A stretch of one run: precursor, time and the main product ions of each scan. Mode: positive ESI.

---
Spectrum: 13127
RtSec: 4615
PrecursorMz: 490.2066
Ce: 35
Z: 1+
ms2:
  165.0202: 10
  182.7819: 10
  205.0334: 24
  314.1550: 5
  337.0499: 8
  340.0759: 5
  361.1195: 13
  372.9450: 100
  391.3076: 9
  393.3755: 7
  399.0021: 13
  428.2882: 6
  443.4475: 17
  445.3945: 6
  446.4204: 6
  449.8645: 6
  453.2106: 12
  462.3896: 5
  471.5327: 61
  472.4576: 66
  473.2940: 18
  478.4714: 7

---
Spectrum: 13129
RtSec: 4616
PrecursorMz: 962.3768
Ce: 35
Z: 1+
ms2:
  500.4747: 46
  601.7613: 38
  651.4728: 41
  663.0770: 54
  703.2140: 100
  723.3002: 34
  725.5291: 60
  786.8550: 40
  799.3542: 36
  833.3932: 48
  841.4216: 88
  842.3714: 85
  843.2519: 47
  861.5247: 57
  888.8093: 39
  898.2819: 67
  909.4156: 37
  915.8127: 37
  917.3140: 42
  926.2045: 39
  943.6384: 74
  946.1219: 89

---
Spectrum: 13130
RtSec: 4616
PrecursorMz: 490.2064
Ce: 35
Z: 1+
ms2:
  164.9945: 6
  178.1496: 4
  205.1389: 12
  231.2784: 6
  253.1680: 4
  300.7536: 5
  312.3014: 5
  357.2913: 8
  372.2231: 19
  373.0146: 100
  393.3257: 8
  416.4836: 8
  417.3490: 9
  429.0682: 7
  431.1919: 11
  441.2248: 5
  443.9358: 8
  446.1915: 4
  454.2764: 13
  471.3436: 20
  472.3358: 25
  473.1819: 11

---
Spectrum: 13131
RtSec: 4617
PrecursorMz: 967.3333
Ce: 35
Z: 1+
ms2:
  395.2905: 5
  495.2980: 100
  787.6883: 4
  820.0295: 3

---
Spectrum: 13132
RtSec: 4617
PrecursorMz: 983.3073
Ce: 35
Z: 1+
ms2:
  355.3979: 17
  403.3315: 23
  465.5085: 40
  491.2170: 26
  529.3740: 22
  675.5759: 33
  734.6111: 17
  750.2562: 20
  790.7440: 21
  793.4708: 30
  835.7550: 26
  836.6631: 29
  843.5277: 54
  853.5403: 100
  867.8274: 29
  882.6670: 48
  902.3251: 22
  909.6416: 30
  922.2841: 60
  938.3386: 31
  964.5837: 46
  965.4790: 56

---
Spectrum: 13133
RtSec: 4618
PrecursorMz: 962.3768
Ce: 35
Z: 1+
ms2:
  460.4196: 16
  490.3907: 25
  509.1747: 22
  569.0075: 14
  719.8043: 33
  747.5352: 14
  793.9276: 18
  809.6235: 21
  815.0467: 23
  841.6459: 16
  843.3687: 85
  844.5604: 16
  847.5202: 15
  875.8224: 23
  879.7336: 26
  901.1931: 23
  911.4042: 38
  919.2027: 41
  927.1509: 16
  944.7022: 100
  945.5818: 38
  955.0530: 29

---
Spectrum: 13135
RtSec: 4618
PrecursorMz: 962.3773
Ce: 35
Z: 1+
ms2:
  393.3488: 17
  431.2765: 21
  466.4471: 17
  545.4127: 15
  626.4391: 17
  629.7596: 24
  663.3621: 19
  687.5060: 15
  698.5025: 17
  783.1477: 28
  825.4781: 19
  831.9417: 58
  833.5219: 25
  840.7435: 53
  841.6270: 33
  843.3045: 15
  861.5042: 25
  862.7383: 17
  902.1469: 15
  930.2639: 15
  943.4654: 100
  944.5295: 74

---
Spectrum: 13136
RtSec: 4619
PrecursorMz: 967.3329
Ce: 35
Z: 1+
ms2:
  395.2261: 3
  495.1346: 100
  570.7358: 4
  571.6708: 4
  661.8220: 4
  820.4012: 7
  824.4815: 5
  892.4562: 3
  893.6692: 4
  949.3218: 20
  950.6191: 5

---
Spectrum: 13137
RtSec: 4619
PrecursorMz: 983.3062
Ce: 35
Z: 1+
ms2:
  372.4575: 40
  432.4710: 28
  529.4838: 48
  559.1906: 53
  567.1937: 24
  600.9108: 27
  630.4457: 33
  648.7404: 36
  650.6064: 29
  698.9793: 28
  732.1025: 22
  757.2977: 21
  774.5823: 30
  802.5740: 37
  835.2134: 98
  853.4175: 53
  869.6077: 23
  871.0477: 22
  908.2617: 36
  949.8022: 78
  964.4263: 100
  965.7053: 60

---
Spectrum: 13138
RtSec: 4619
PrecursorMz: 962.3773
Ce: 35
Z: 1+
ms2:
  447.4816: 34
  556.2675: 32
  573.4265: 38
  648.2977: 39
  714.5712: 46
  718.0230: 49
  741.7145: 55
  746.5763: 37
  756.9088: 41
  803.4307: 33
  833.5384: 33
  841.5863: 43
  843.5606: 84
  845.9975: 30
  849.7780: 61
  872.9935: 41
  881.3911: 64
  901.4332: 28
  908.4839: 39
  930.6471: 32
  944.5851: 79
  945.5738: 100

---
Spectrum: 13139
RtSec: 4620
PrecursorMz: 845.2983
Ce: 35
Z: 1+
ms2:
  411.2466: 60
  493.3161: 16
  510.4459: 32
  511.5527: 17
  535.5238: 21
  551.1815: 30
  607.7132: 16
  615.1342: 30
  676.9438: 24
  697.2601: 20
  698.9116: 32
  713.0047: 15
  716.5449: 15
  772.9549: 21
  783.4195: 15
  796.6929: 18
  797.3411: 31
  801.7028: 26
  809.1603: 58
  819.2402: 32
  826.3537: 100
  827.6441: 56

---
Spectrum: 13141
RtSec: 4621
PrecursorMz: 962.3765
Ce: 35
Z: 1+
ms2:
  645.7045: 13
  661.5083: 14
  671.1697: 21
  772.4671: 13
  798.4896: 19
  815.5023: 35
  827.6095: 17
  833.2181: 19
  842.6404: 42
  843.3326: 20
  844.1426: 19
  857.5661: 17
  861.5365: 24
  862.4069: 38
  883.9373: 15
  889.4246: 28
  896.4130: 38
  919.3466: 22
  930.8245: 45
  933.5583: 22
  944.5378: 36
  945.4702: 100

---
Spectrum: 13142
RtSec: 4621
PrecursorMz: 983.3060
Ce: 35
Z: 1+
ms2:
  372.1440: 21
  378.3485: 24
  532.6205: 21
  697.3223: 18
  709.6547: 36
  710.4478: 20
  751.3176: 21
  804.4845: 22
  809.7589: 21
  814.6169: 29
  830.8501: 69
  835.5883: 43
  836.5627: 24
  853.5748: 68
  866.6343: 50
  876.6650: 36
  907.3861: 50
  908.5747: 53
  911.2167: 24
  964.3691: 100
  965.5500: 34
  966.5293: 38

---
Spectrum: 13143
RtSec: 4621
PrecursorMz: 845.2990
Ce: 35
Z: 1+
ms2:
  411.2057: 69
  443.0922: 14
  453.2216: 28
  481.2074: 21
  518.5539: 15
  535.5470: 32
  646.8826: 23
  689.0916: 15
  720.6673: 24
  724.1712: 16
  725.2155: 13
  727.4199: 25
  745.4581: 15
  758.9432: 16
  775.4819: 25
  784.2311: 21
  791.5187: 21
  797.3268: 35
  808.2484: 41
  809.2314: 100
  826.5112: 56
  827.4263: 36

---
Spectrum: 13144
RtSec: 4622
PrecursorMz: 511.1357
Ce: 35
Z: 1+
ms2:
  179.1680: 4
  191.0278: 5
  205.1116: 5
  283.1197: 4
  300.8703: 14
  313.2725: 8
  359.3099: 4
  377.1765: 7
  381.1467: 7
  411.1042: 100
  440.7768: 5
  448.1236: 4
  449.1096: 6
  453.1615: 9
  467.3940: 6
  479.5779: 14
  481.1060: 28
  482.9482: 6
  492.2250: 20
  493.3309: 22
  495.3964: 4
  501.3896: 12

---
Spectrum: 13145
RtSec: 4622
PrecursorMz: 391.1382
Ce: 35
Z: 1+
ms2:
  132.9553: 9
  148.9700: 24
  161.0826: 7
  163.0085: 10
  165.0425: 29
  167.1140: 6
  183.0342: 31
  187.1731: 9
  198.0307: 10
  204.9731: 27
  233.0896: 7
  326.2351: 7
  330.3220: 37
  331.2505: 16
  341.3711: 14
  358.2702: 17
  359.3200: 14
  362.2325: 69
  363.3703: 24
  372.3163: 64
  373.1414: 100
  374.3667: 7

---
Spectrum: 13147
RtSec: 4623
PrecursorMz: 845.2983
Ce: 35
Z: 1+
ms2:
  361.1884: 23
  411.2809: 57
  421.0472: 32
  509.3964: 33
  517.3568: 40
  524.5462: 22
  541.3901: 27
  543.4651: 25
  599.3997: 27
  657.4556: 23
  659.2724: 26
  675.4394: 30
  697.0228: 39
  716.5982: 28
  723.8123: 54
  787.6424: 25
  797.1860: 38
  801.6038: 38
  803.1431: 28
  808.7972: 38
  826.5944: 100
  827.5622: 23

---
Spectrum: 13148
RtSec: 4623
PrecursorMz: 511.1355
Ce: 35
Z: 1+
ms2:
  301.1720: 23
  332.3414: 4
  343.0552: 6
  360.3560: 6
  364.4172: 6
  377.4371: 17
  381.0506: 6
  383.0042: 5
  411.0576: 100
  417.1731: 6
  451.6705: 6
  453.6718: 8
  465.4363: 4
  467.3817: 9
  474.1162: 7
  475.2581: 8
  478.5753: 7
  481.1674: 13
  483.2318: 8
  492.4255: 20
  493.3159: 31
  501.5223: 5

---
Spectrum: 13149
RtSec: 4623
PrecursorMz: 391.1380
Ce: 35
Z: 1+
ms2:
  133.0343: 10
  149.0409: 25
  160.9438: 8
  163.0735: 6
  164.9910: 31
  167.0018: 13
  182.9639: 47
  205.0663: 32
  222.9387: 7
  279.1661: 9
  330.2374: 35
  331.2379: 16
  341.2448: 12
  342.1782: 7
  345.1464: 6
  355.2387: 7
  358.3349: 25
  359.3994: 15
  362.2607: 76
  363.2470: 21
  372.3066: 57
  373.2482: 100

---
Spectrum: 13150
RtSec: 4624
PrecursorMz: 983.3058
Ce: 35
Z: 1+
ms2:
  407.2544: 20
  541.6550: 12
  554.9915: 17
  610.3967: 16
  665.5972: 23
  780.6976: 13
  810.3082: 15
  836.4163: 55
  853.3708: 16
  863.5284: 15
  870.3785: 16
  881.8347: 13
  908.1541: 12
  912.6057: 13
  920.5361: 17
  925.3335: 26
  938.2003: 20
  956.9418: 12
  962.2876: 12
  964.4565: 33
  965.6777: 100
  966.7057: 58

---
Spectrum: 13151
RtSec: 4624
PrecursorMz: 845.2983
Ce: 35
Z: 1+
ms2:
  411.2076: 52
  412.1953: 36
  422.8946: 21
  459.7400: 26
  469.2988: 33
  511.2188: 30
  535.4346: 26
  636.4738: 27
  680.4055: 28
  703.9700: 29
  713.4536: 33
  715.3727: 31
  716.7434: 20
  745.4634: 35
  797.4631: 41
  798.1819: 76
  799.7151: 52
  809.3490: 94
  810.2222: 51
  827.4413: 100
  828.4462: 95
  829.1058: 52

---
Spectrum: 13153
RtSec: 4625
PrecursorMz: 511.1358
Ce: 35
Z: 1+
ms2:
  187.0304: 6
  205.0747: 8
  301.1387: 26
  339.2081: 6
  343.0064: 6
  377.2203: 9
  381.2819: 6
  383.2496: 6
  407.1761: 6
  411.0579: 100
  436.7928: 8
  441.3954: 6
  451.3159: 6
  453.3414: 9
  467.0639: 6
  478.9571: 7
  480.5793: 14
  481.2274: 17
  483.2714: 10
  492.3189: 27
  493.3368: 59
  502.1500: 6

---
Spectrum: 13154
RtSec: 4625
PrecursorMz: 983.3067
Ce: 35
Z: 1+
ms2:
  328.9918: 17
  479.4855: 29
  555.4915: 21
  593.3885: 26
  662.8013: 45
  715.2905: 20
  742.6886: 32
  746.9240: 29
  750.6768: 20
  796.6521: 21
  836.7156: 18
  882.9575: 17
  891.5909: 15
  908.8040: 20
  924.4288: 20
  925.0463: 16
  937.8555: 46
  939.6431: 19
  951.4167: 17
  957.0558: 37
  965.5083: 100
  966.4681: 38

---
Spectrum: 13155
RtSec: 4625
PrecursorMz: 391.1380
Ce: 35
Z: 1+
ms2:
  133.0421: 7
  149.0633: 34
  161.0553: 6
  165.0150: 21
  166.9898: 8
  182.9426: 34
  187.1334: 8
  205.0780: 22
  233.0760: 7
  327.2651: 6
  330.2765: 29
  331.3866: 13
  341.1496: 14
  344.2609: 7
  355.1699: 7
  358.2162: 12
  359.2934: 18
  362.2716: 76
  363.3310: 29
  372.2507: 52
  373.2392: 100
  374.3186: 7

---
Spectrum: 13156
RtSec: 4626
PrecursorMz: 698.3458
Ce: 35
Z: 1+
ms2:
  391.3026: 8
  551.3959: 100
  569.3011: 13
  623.4733: 7

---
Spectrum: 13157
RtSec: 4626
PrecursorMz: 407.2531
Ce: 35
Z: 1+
ms2:
  264.1657: 4
  347.3240: 13
  348.3033: 8
  362.3362: 60
  363.3359: 40
  375.2310: 7
  376.4021: 4
  379.2953: 100
  380.3156: 70
  389.3442: 5
  390.3365: 21
  391.3356: 8

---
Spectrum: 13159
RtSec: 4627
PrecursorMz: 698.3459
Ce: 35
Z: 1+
ms2:
  391.2761: 8
  551.4114: 100
  569.4728: 11
  623.3768: 7

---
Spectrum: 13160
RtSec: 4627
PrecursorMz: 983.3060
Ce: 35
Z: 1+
ms2:
  384.3427: 7
  483.4772: 7
  614.3047: 7
  718.5207: 8
  725.9889: 8
  815.6290: 9
  837.2119: 19
  843.1575: 8
  854.6602: 24
  866.5563: 10
  890.6471: 9
  895.8923: 7
  905.1998: 15
  908.3291: 7
  909.6556: 11
  912.6405: 9
  922.6584: 7
  925.4922: 12
  939.5376: 27
  947.7349: 9
  965.4725: 100
  966.5059: 51

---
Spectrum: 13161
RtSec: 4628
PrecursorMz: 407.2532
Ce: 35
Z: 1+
ms2:
  264.2492: 4
  296.1443: 5
  347.3137: 15
  348.3590: 11
  362.3350: 58
  363.3072: 48
  375.2785: 9
  376.4036: 5
  379.3252: 100
  380.3060: 82
  390.3717: 24
  391.2787: 11

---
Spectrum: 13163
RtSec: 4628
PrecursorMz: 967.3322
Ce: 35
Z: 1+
ms2:
  395.9519: 7
  495.2032: 50
  496.1526: 75
  523.4999: 6
  661.6357: 100
  662.5806: 16
  693.6444: 6
  709.3072: 9
  723.9313: 9
  821.4378: 7
  822.8423: 9
  823.9842: 7
  839.4821: 64
  840.3230: 13
  861.1935: 8
  874.8082: 7
  876.4937: 7
  891.8239: 6
  895.8876: 8
  914.1711: 6
  950.4866: 54
  951.5056: 13

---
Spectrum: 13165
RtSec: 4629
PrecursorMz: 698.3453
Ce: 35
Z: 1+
ms2:
  391.3297: 7
  551.4197: 100
  569.3125: 12
  623.5331: 6

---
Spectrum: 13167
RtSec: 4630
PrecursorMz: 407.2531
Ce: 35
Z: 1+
ms2:
  264.2253: 4
  296.1449: 4
  347.3331: 13
  348.3265: 7
  362.3451: 60
  363.3955: 28
  375.2840: 7
  379.3157: 100
  380.2545: 46
  389.4109: 5
  390.3064: 18
  391.3684: 6

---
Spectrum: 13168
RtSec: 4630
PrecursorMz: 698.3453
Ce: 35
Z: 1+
ms2:
  391.3568: 6
  551.4329: 100
  552.4142: 35
  569.3553: 12
  570.4158: 4
  623.4178: 5
  624.4120: 3

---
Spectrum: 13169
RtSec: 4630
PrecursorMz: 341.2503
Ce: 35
ms2:
  135.1153: 4
  323.2487: 100

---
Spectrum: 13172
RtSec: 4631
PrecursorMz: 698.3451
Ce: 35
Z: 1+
ms2:
  391.3315: 7
  466.3304: 3
  551.3922: 100
  552.4319: 46
  569.3405: 12
  570.4599: 4
  623.4592: 6

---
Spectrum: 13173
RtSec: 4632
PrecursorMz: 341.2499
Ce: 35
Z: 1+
ms2:
  121.1164: 3
  135.1156: 4
  322.7412: 7
  323.3800: 100

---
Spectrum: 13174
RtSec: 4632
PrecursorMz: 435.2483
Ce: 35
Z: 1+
ms2:
  403.2972: 100
  417.2744: 4

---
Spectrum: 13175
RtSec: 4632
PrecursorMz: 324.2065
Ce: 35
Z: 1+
ms2:
  212.0259: 3
  268.1727: 100

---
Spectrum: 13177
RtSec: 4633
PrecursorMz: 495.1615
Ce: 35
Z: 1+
ms2:
  161.0551: 5
  165.0310: 4
  185.1037: 12
  187.0553: 13
  205.0277: 16
  373.1153: 4
  395.1620: 100
  451.2803: 10
  476.2722: 3
  477.2053: 3

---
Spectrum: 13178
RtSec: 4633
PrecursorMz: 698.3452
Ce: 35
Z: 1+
ms2:
  391.3605: 8
  551.4252: 100
  552.4207: 43
  569.3093: 12
  570.4036: 5
  623.4440: 5

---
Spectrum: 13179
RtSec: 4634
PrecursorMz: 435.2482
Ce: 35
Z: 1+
ms2:
  403.2588: 100
  417.3847: 3

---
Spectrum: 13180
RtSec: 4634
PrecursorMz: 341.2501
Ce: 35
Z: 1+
ms2:
  121.0185: 4
  135.0501: 5
  247.2204: 6
  323.3141: 100

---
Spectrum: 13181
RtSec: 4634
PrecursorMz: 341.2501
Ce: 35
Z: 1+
ms2:
  307.2403: 5
  325.3061: 100

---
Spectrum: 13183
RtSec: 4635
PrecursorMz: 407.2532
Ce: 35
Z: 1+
ms2:
  347.3056: 13
  361.3439: 12
  362.3138: 60
  375.3266: 7
  379.2888: 100
  389.2331: 4
  390.3000: 13

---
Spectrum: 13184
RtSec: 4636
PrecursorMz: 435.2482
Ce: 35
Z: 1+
ms2:
  403.2536: 100
  417.2000: 5

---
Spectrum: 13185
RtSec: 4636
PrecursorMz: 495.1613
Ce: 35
ms2:
  161.0408: 4
  165.0320: 3
  185.0352: 12
  187.1182: 12
  205.0186: 15
  373.0211: 6
  395.1545: 100
  451.2861: 9
  476.3940: 5

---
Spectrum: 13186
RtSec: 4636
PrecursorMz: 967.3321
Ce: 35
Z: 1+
ms2:
  395.3286: 19
  521.6074: 16
  606.5941: 14
  619.3592: 12
  645.4783: 18
  659.4411: 14
  661.4512: 19
  693.7352: 13
  694.5825: 15
  744.6335: 12
  820.6507: 14
  831.3310: 14
  838.7325: 13
  856.0925: 33
  857.7188: 12
  922.7435: 47
  930.4864: 23
  932.8104: 13
  939.3013: 24
  948.5787: 100
  949.5419: 47
  952.1365: 21

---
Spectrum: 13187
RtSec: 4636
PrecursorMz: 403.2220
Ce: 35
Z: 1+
ms2:
  188.1814: 5
  257.2673: 10
  272.2026: 5
  273.2214: 5
  274.2138: 14
  276.2385: 6
  283.3184: 8
  288.2634: 4
  289.3305: 5
  290.3240: 11
  305.2070: 7
  307.2603: 6
  316.2463: 9
  333.3510: 9
  342.1655: 5
  343.4044: 4
  357.2895: 6
  358.2760: 8
  368.1824: 6
  375.2843: 32
  385.4449: 23
  386.2775: 100

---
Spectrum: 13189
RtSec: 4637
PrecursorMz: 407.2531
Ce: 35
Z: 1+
ms2:
  347.3138: 14
  361.4131: 16
  362.3130: 58
  375.4192: 5
  379.2801: 100
  389.3416: 4
  390.3734: 12

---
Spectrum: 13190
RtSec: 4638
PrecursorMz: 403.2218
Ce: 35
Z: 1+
ms2:
  188.0995: 8
  257.2373: 9
  272.2896: 6
  273.3222: 6
  274.2308: 15
  276.2875: 5
  283.3055: 8
  288.1920: 4
  289.1797: 7
  290.1580: 11
  305.1678: 8
  307.3228: 5
  316.3036: 13
  333.2989: 11
  340.1801: 14
  343.3380: 6
  357.2657: 8
  358.2636: 7
  368.2618: 7
  375.3463: 35
  385.3505: 16
  386.2932: 100

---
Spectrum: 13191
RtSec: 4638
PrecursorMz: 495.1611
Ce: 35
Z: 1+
ms2:
  161.1210: 4
  164.9923: 3
  185.0028: 13
  187.1477: 11
  205.1168: 18
  373.1080: 4
  395.2515: 100
  451.3495: 11
  476.3803: 8
  477.4810: 4

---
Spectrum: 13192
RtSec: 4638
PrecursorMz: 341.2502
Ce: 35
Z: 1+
ms2:
  307.3072: 4
  325.2914: 100

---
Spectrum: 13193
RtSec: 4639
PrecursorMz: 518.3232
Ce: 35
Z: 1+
ms2:
  184.0143: 48
  185.1438: 7
  500.4229: 63
  501.4362: 100

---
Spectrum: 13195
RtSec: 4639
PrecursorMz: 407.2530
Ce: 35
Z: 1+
ms2:
  264.1819: 3
  296.1897: 3
  347.3641: 15
  361.3559: 13
  362.3184: 59
  375.3119: 5
  379.2654: 100
  389.3318: 6
  390.3600: 13

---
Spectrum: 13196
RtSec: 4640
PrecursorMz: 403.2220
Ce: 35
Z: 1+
ms2:
  188.1471: 6
  229.1979: 4
  257.2504: 11
  272.3193: 5
  274.1894: 11
  276.1374: 6
  283.3228: 7
  289.2480: 8
  290.2101: 11
  305.3222: 8
  307.3042: 5
  316.3321: 12
  333.3397: 12
  340.2365: 9
  342.3862: 4
  343.3622: 4
  357.1691: 9
  358.2681: 10
  368.2142: 7
  375.3322: 33
  385.3442: 22
  386.2536: 100

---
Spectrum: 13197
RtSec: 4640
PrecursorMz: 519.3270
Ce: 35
ms2:
  184.0843: 44
  185.0349: 6
  500.4534: 74
  501.3909: 100

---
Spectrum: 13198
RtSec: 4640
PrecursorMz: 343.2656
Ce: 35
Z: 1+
ms2:
  282.2560: 4
  307.2684: 4
  325.3100: 100

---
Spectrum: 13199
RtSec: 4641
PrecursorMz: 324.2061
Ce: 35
ms2:
  212.0333: 3
  268.2030: 100

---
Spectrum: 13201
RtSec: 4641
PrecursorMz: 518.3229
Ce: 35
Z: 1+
ms2:
  184.0497: 50
  185.1360: 5
  500.4089: 76
  501.3742: 100

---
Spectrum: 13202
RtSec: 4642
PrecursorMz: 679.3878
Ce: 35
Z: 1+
ms2:
  348.9482: 11
  352.8405: 11
  371.3239: 9
  391.3902: 18
  407.3660: 14
  441.4579: 12
  450.4348: 11
  509.8409: 11
  517.2872: 17
  524.5640: 13
  533.4931: 16
  547.4694: 19
  549.5724: 11
  618.7521: 11
  619.7370: 19
  620.4371: 9
  625.8715: 12
  646.6567: 14
  660.4891: 33
  661.5220: 100
  662.8939: 10
  664.0651: 9

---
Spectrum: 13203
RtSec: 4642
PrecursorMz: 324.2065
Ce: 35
ms2:
  268.1517: 100

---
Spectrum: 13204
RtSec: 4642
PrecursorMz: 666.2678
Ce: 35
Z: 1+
ms2:
  349.1647: 14
  424.0593: 7
  563.2496: 10
  591.1713: 100
  647.4232: 11
  648.3494: 14

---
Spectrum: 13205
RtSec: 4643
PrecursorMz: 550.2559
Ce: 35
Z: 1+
ms2:
  403.3850: 100
  421.0719: 9
  475.2188: 9
  532.4544: 6

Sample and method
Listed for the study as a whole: Petroselinum crispum, blank sample
Mass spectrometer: LTQ-FT (Thermo Fisher Scientific)
This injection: organism: Petroselinum crispum; treatment: cultivation shelf grown; tissue: root; cultivar: Paramount
Dataset: LC-MS analysis of parsley
Repository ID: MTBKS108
